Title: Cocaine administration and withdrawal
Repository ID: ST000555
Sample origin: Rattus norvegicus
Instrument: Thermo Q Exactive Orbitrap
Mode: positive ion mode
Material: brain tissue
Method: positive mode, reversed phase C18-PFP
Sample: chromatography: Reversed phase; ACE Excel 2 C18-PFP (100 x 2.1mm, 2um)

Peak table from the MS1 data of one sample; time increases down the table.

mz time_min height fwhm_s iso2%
838.9 3.80 3.8e4 2 -
878.5 3.80 3.6e4 3 -
915.2 3.80 3.4e4 4 -
272.2 3.80 3.3e4 3 -
846.0 3.80 3.2e4 2 -
802.0 3.80 3.1e4 3 -
165.1 3.80 1.1e5 3 -
892.8 3.80 7.0e4 3 -
606.5 3.80 6.8e4 4 -
971.6 3.80 5.9e4 3 -
230.1 3.80 3.9e4 4 -
315.1 3.80 3.6e4 7 -
924.1 3.80 3.5e4 2 -
911.1 3.80 3.2e4 4 -
906.8 3.80 3.1e4 3 -
229.1 3.80 3.1e4 3 -
228.0 3.81 9.6e4 2 -
211.1 3.81 4.9e4 4 -
858.5 3.81 4.2e4 3 -
193.2 3.81 4.2e4 4 -
460.3 3.81 3.8e4 2 -
756.0 3.81 3.2e4 3 -
891.8 3.81 3.0e4 3 -
879.5 3.82 6.2e4 4 -
450.2 3.82 6.1e4 2 -
930.0 3.82 4.3e4 5 -
986.4 3.82 3.5e4 2 -
846.7 3.82 3.5e4 2 -
913.5 3.82 3.0e4 7 -
947.0 3.82 2.8e4 6 -
859.2 3.82 9.9e4 2 -
458.8 3.82 9.1e4 2 -
875.7 3.82 8.9e4 2 25
871.7 3.82 5.6e4 2 -
351.0 3.82 4.7e4 2 -
930.5 3.82 3.7e4 2 -
316.2 3.82 3.1e4 2 -
749.2 3.82 2.8e4 2 -
317.3 3.83 8.8e4 5 -
872.7 3.83 5.0e4 4 -
868.9 3.83 4.9e4 2 -
863.0 3.83 4.0e4 4 -
864.2 3.83 3.8e4 2 -
875.3 3.83 3.6e4 3 -
819.2 3.83 2.9e4 5 -
455.4 3.84 9.0e4 2 -
189.1 3.84 7.3e4 2 -
333.3 3.84 6.5e4 2 -
779.7 3.84 3.7e4 2 -
355.2 3.84 3.2e4 2 -
857.7 3.84 4.0e4 4 -
425.0 3.84 3.1e4 3 -
628.5 3.85 7.9e4 4 -
374.4 3.85 4.2e4 2 -
496.1 3.85 3.7e4 5 -
157.2 3.85 3.5e4 5 -
899.0 3.85 2.9e4 2 -
480.7 3.86 7.9e4 2 -
482.4 3.86 6.4e4 2 -
635.4 3.86 6.0e4 3 -
472.4 3.86 6.0e4 3 -
716.8 3.86 5.9e4 2 -
481.6 3.86 4.6e4 3 -
134.3 3.86 4.5e4 3 -
413.1 3.86 4.1e4 2 -
714.9 3.86 4.0e4 4 -
607.0 3.86 3.7e4 2 -
405.0 3.86 3.6e4 4 -
403.2 3.86 3.5e4 3 -
386.3 3.86 3.5e4 3 -
634.7 3.86 3.5e4 3 -
921.4 3.86 3.0e4 5 -
626.1 3.87 1.3e5 3 -
352.2 3.87 1.3e5 2 16
324.3 3.87 1.0e5 3 -
334.2 3.87 8.3e4 2 -
401.1 3.87 7.6e4 2 -
402.1 3.87 7.1e4 2 -
325.3 3.87 5.2e4 2 -
410.2 3.87 5.2e4 2 -
931.1 3.87 5.1e4 3 -
472.1 3.87 4.6e4 3 -
926.6 3.87 4.4e4 2 -
404.1 3.87 4.4e4 3 -
491.9 3.87 4.4e4 3 -
657.1 3.87 4.2e4 2 -
960.5 3.87 4.1e4 3 -
656.1 3.87 4.1e4 3 -
412.2 3.87 4.0e4 2 -
323.2 3.87 3.6e4 4 -
408.1 3.87 3.4e4 2 -
411.2 3.87 3.3e4 3 -
799.2 3.87 3.2e4 3 -
967.0 3.87 3.1e4 2 -
415.2 3.87 3.0e4 4 -
387.2 3.87 3.0e4 2 -
925.2 3.87 3.0e4 2 -
414.2 3.87 2.9e4 3 -
620.3 3.87 5.4e4 3 -
650.5 3.87 4.9e4 4 -
335.2 3.88 4.7e4 3 -
999.5 3.88 3.7e4 3 -
953.0 3.88 3.5e4 5 -
567.1 3.88 3.4e4 2 -
740.9 3.88 3.3e4 3 -
222.1 3.89 7.1e4 3 -
570.4 3.89 3.1e4 2 -
173.1 3.89 1.2e5 3 -
190.1 3.89 5.6e4 3 -
888.5 3.89 3.3e4 6 -
504.6 3.90 7.4e4 3 -
455.3 3.90 6.3e4 2 -
221.3 3.90 4.0e4 3 -
454.6 3.90 3.5e4 5 -
855.4 3.90 2.9e4 3 -
777.3 3.90 2.9e4 3 -
504.4 3.91 4.4e4 3 -
179.4 3.91 4.1e4 4 -
514.1 3.91 3.9e4 2 -
672.6 3.91 3.8e4 5 -
848.8 3.92 9.7e4 3 -
306.2 3.92 8.4e4 2 19
847.8 3.92 7.4e4 3 -
503.0 3.92 6.0e4 2 -
224.1 3.92 5.7e4 4 -
838.6 3.92 5.5e4 3 -
274.2 3.92 3.7e4 2 -
818.6 3.92 3.3e4 4 -
284.0 3.92 3.0e4 3 -
937.3 3.92 2.9e4 4 -
832.7 3.92 8.9e4 3 -
845.9 3.92 6.3e4 3 -
159.2 3.92 6.1e4 4 -
129.2 3.92 5.3e4 8 -
225.1 3.92 3.7e4 6 -
293.0 3.93 1.3e5 2 -
972.5 3.93 9.3e4 5 -
294.1 3.93 6.7e4 3 -
844.0 3.93 6.1e4 3 -
976.5 3.93 5.4e4 3 -
810.8 3.93 4.6e4 4 -
873.5 3.93 4.4e4 3 -
853.7 3.93 4.3e4 4 -
191.2 3.93 3.8e4 7 -
855.7 3.93 3.6e4 3 -
970.9 3.93 3.2e4 3 -
276.1 3.93 3.1e4 3 -
790.6 3.93 3.0e4 3 -
965.0 3.94 1.2e5 2 -
147.1 3.94 9.7e4 8 -
963.9 3.94 8.9e4 3 -
977.3 3.94 7.9e4 2 -
526.5 3.94 7.4e4 2 -
164.1 3.94 6.7e4 11 -
898.6 3.94 6.0e4 4 -
975.5 3.94 5.3e4 2 -
973.1 3.94 5.3e4 3 -
967.6 3.94 5.1e4 3 -
948.5 3.94 4.0e4 3 -
908.6 3.94 4.0e4 3 -
913.2 3.94 3.7e4 3 -
811.2 3.94 3.5e4 3 -
789.7 3.94 3.4e4 2 -
926.4 3.94 3.2e4 6 -
955.2 3.94 3.1e4 3 -
795.2 3.95 6.5e4 2 -
840.9 3.95 5.4e4 3 -
972.0 3.95 4.6e4 3 -
317.2 3.95 4.5e4 2 -
536.0 3.95 4.5e4 2 -
915.9 3.95 3.8e4 3 -
986.2 3.95 3.7e4 4 -
897.0 3.95 3.5e4 5 -
319.3 3.95 3.2e4 3 -
289.3 3.95 3.1e4 3 -
801.3 3.95 2.9e4 3 -
694.4 3.95 2.8e4 4 -
904.6 3.95 1.2e5 4 -
887.3 3.95 1.0e5 2 -
900.8 3.95 9.1e4 3 -
903.3 3.95 7.8e4 3 -
836.3 3.95 7.1e4 4 -
525.0 3.95 6.9e4 2 -
942.5 3.95 5.1e4 2 -
899.9 3.95 4.4e4 3 -
902.1 3.95 4.1e4 5 -
318.2 3.95 3.8e4 3 -
803.9 3.95 3.5e4 3 -
219.1 3.95 3.3e4 7 -
979.0 3.95 3.0e4 4 -
986.8 3.96 7.7e4 3 -
835.8 3.96 6.6e4 4 -
897.9 3.96 5.2e4 4 -
203.1 3.96 5.0e4 8 -
850.7 3.96 3.3e4 5 -
808.3 3.96 3.3e4 3 -
813.8 3.96 3.0e4 5 -
892.0 3.96 3.0e4 2 -
842.1 3.97 8.7e4 2 -
987.4 3.97 5.8e4 2 -
